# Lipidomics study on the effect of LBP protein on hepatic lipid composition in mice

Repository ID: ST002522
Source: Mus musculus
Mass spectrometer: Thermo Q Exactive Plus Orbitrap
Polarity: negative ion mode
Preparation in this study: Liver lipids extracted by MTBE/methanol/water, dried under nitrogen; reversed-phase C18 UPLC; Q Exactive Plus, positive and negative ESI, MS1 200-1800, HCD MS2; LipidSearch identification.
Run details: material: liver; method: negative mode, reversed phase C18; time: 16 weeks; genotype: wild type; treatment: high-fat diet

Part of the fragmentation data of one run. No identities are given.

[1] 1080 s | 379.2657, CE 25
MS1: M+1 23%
data <- data.frame(mz = c(174.954, 184.861, 126.904, 146.960, 110.928, 155.121),
  intensity = c(100, 47, 17, 12, 12, 10))

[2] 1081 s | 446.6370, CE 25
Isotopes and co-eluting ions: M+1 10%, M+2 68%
data <- data.frame(mz = c(126.903, 174.954),
  intensity = c(100, 5))

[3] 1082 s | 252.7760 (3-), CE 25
data <- data.frame(mz = c(252.776, 126.903, 184.862, 103.918, 301.534, 150.726, 79.966, 506.914, 130.581, 133.307, 87.066, 95.471),
  intensity = c(100, 42, 7, 5, 3, 2, 2, 2, 2, 2, 2, 2))

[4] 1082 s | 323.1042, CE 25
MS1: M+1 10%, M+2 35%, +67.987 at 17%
data <- data.frame(mz = c(265.146, 323.103, 126.903, 186.857, 186.928),
  intensity = c(100, 11, 5, 5, 4))

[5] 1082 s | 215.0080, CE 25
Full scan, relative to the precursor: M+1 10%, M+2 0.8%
data <- data.frame(mz = c(215.008, 214.958),
  intensity = c(100, 1))

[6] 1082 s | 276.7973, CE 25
data <- data.frame(mz = c(276.797, 126.903),
  intensity = c(100, 40))

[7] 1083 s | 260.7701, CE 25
data <- data.frame(mz = c(126.903, 260.770, 187.096, 125.095),
  intensity = c(100, 80, 24, 7))

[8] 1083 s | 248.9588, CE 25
data <- data.frame(mz = c(112.984, 126.903),
  intensity = c(100, 6))

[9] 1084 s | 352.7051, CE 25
data <- data.frame(mz = c(352.705, 126.903, 146.936),
  intensity = c(100, 74, 4))

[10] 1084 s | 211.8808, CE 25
data <- data.frame(mz = c(126.903, 211.881),
  intensity = c(100, 23))

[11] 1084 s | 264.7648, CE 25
data <- data.frame(mz = c(126.903, 264.765, 96.958, 220.812),
  intensity = c(100, 79, 31, 6))

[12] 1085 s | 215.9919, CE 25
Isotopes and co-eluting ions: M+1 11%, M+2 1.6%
data <- data.frame(mz = c(215.992, 157.861, 125.871, 144.007),
  intensity = c(100, 4, 4, 2))

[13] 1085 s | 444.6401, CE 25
data <- data.frame(mz = c(126.903),
  intensity = c(100))

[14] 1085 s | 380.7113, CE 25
data <- data.frame(mz = c(126.903, 380.711),
  intensity = c(100, 63))

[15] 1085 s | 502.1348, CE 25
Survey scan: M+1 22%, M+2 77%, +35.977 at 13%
data <- data.frame(mz = c(456.129, 220.851, 104.986, 294.145),
  intensity = c(100, 18, 5, 4))

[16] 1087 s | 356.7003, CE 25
data <- data.frame(mz = c(356.700, 126.903, 310.903, 268.849),
  intensity = c(100, 87, 10, 4))

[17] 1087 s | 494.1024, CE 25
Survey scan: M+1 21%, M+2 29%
data <- data.frame(mz = c(458.127, 494.103, 456.131, 222.848, 221.902, 220.852, 96.063, 357.254, 75.896),
  intensity = c(100, 68, 47, 16, 8, 8, 6, 6, 6))

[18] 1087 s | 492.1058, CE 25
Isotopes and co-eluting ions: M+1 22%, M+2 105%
data <- data.frame(mz = c(456.129, 492.106, 220.852, 197.196, 144.872, 344.700),
  intensity = c(100, 42, 19, 5, 5, 4))

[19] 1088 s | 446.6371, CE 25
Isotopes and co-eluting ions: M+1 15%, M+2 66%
data <- data.frame(mz = c(126.903),
  intensity = c(100))

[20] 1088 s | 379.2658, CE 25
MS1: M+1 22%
data <- data.frame(mz = c(174.954, 184.861, 229.810, 126.902, 168.023, 183.953),
  intensity = c(100, 45, 20, 17, 13, 12))

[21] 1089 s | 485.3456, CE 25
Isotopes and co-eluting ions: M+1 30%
data <- data.frame(mz = c(255.231, 111.080, 247.118, 485.345, 173.080, 229.106, 144.882, 192.988, 126.903, 348.799, 227.154, 197.189, 160.193, 269.212, 325.013),
  intensity = c(100, 79, 49, 45, 40, 29, 16, 12, 12, 12, 11, 11, 11, 10, 10))

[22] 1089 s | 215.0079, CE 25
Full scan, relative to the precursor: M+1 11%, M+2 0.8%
data <- data.frame(mz = c(215.008, 214.958),
  intensity = c(100, 1))

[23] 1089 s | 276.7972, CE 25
data <- data.frame(mz = c(276.797, 126.903),
  intensity = c(100, 40))

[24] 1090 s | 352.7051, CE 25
data <- data.frame(mz = c(352.705, 126.903, 146.937, 218.866),
  intensity = c(100, 73, 5, 3))

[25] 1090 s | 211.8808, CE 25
data <- data.frame(mz = c(126.903, 211.881),
  intensity = c(100, 23))

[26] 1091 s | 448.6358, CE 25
data <- data.frame(mz = c(448.636, 126.903, 229.369, 301.554, 151.567, 150.408, 126.205, 98.662, 99.918),
  intensity = c(100, 58, 5, 5, 4, 4, 4, 3, 3))

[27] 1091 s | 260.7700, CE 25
data <- data.frame(mz = c(126.903, 260.770, 187.096, 125.096),
  intensity = c(100, 79, 22, 6))

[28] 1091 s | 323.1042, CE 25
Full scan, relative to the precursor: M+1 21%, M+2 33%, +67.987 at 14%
data <- data.frame(mz = c(265.146, 323.102),
  intensity = c(100, 10))

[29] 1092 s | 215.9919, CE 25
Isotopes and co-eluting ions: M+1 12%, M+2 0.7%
data <- data.frame(mz = c(215.991, 125.871, 157.861, 144.007),
  intensity = c(100, 4, 4, 2))

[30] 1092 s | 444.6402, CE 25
data <- data.frame(mz = c(444.640, 126.903),
  intensity = c(100, 47))

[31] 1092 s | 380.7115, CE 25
data <- data.frame(mz = c(126.903, 380.711),
  intensity = c(100, 67))

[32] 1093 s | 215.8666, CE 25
data <- data.frame(mz = c(157.861, 125.871, 144.007),
  intensity = c(100, 73, 40))

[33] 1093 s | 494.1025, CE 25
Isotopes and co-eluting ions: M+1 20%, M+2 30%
data <- data.frame(mz = c(458.127, 494.102, 456.132, 222.849, 220.851, 228.773, 221.900, 228.794, 87.105, 185.147, 109.097),
  intensity = c(100, 66, 38, 19, 11, 9, 7, 6, 5, 5, 4))

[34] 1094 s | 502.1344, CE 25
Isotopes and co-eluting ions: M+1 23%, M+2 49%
data <- data.frame(mz = c(456.130, 220.851, 163.872, 393.995, 372.123),
  intensity = c(100, 26, 5, 5, 5))

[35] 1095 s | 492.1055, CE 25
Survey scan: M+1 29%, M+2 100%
data <- data.frame(mz = c(456.129, 492.105, 220.851, 223.170),
  intensity = c(100, 44, 23, 4))

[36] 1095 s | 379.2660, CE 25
data <- data.frame(mz = c(174.954, 184.861, 228.751, 126.903, 252.776, 83.882, 245.153, 197.203, 251.180, 242.941, 311.165, 110.927),
  intensity = c(100, 56, 35, 33, 19, 19, 16, 15, 15, 15, 15, 14))

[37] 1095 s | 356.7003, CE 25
data <- data.frame(mz = c(356.700, 126.903, 310.903, 208.839, 94.924, 94.888),
  intensity = c(100, 69, 11, 3, 3, 3))

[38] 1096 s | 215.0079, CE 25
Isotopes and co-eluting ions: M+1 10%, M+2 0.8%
data <- data.frame(mz = c(215.008, 215.057, 215.047, 214.959),
  intensity = c(100, 1, 1, 1))

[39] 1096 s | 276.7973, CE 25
data <- data.frame(mz = c(276.797, 126.903),
  intensity = c(100, 37))

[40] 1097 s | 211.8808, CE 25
data <- data.frame(mz = c(126.903, 211.881),
  intensity = c(100, 24))

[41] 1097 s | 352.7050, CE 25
data <- data.frame(mz = c(352.705, 126.903, 146.937, 218.865),
  intensity = c(100, 67, 5, 4))

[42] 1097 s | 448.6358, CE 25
data <- data.frame(mz = c(126.903, 231.002, 124.996, 118.996),
  intensity = c(100, 7, 6, 5))

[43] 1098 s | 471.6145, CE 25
data <- data.frame(mz = c(344.711, 97.064, 255.230, 233.101, 113.022, 126.903, 215.090, 344.662),
  intensity = c(100, 16, 12, 6, 5, 5, 5, 4))

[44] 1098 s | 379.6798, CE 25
data <- data.frame(mz = c(252.776, 126.903, 252.806),
  intensity = c(100, 9, 6))

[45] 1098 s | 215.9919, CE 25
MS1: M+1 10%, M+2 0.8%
data <- data.frame(mz = c(215.992, 157.861, 125.871, 144.007),
  intensity = c(100, 4, 4, 2))

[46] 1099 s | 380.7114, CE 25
data <- data.frame(mz = c(126.903, 380.711),
  intensity = c(100, 60))

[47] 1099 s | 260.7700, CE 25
data <- data.frame(mz = c(126.903, 260.770, 187.096, 125.095),
  intensity = c(100, 81, 21, 9))

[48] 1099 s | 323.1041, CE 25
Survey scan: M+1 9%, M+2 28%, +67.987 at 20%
data <- data.frame(mz = c(265.146, 323.106, 126.903),
  intensity = c(100, 12, 4))

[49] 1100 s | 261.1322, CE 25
data <- data.frame(mz = c(126.903, 187.095, 261.132, 125.095),
  intensity = c(100, 54, 30, 26))

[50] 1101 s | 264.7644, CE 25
data <- data.frame(mz = c(126.903, 264.765, 96.958),
  intensity = c(100, 79, 34))

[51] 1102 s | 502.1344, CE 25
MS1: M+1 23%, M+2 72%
data <- data.frame(mz = c(456.129, 220.851),
  intensity = c(100, 21))
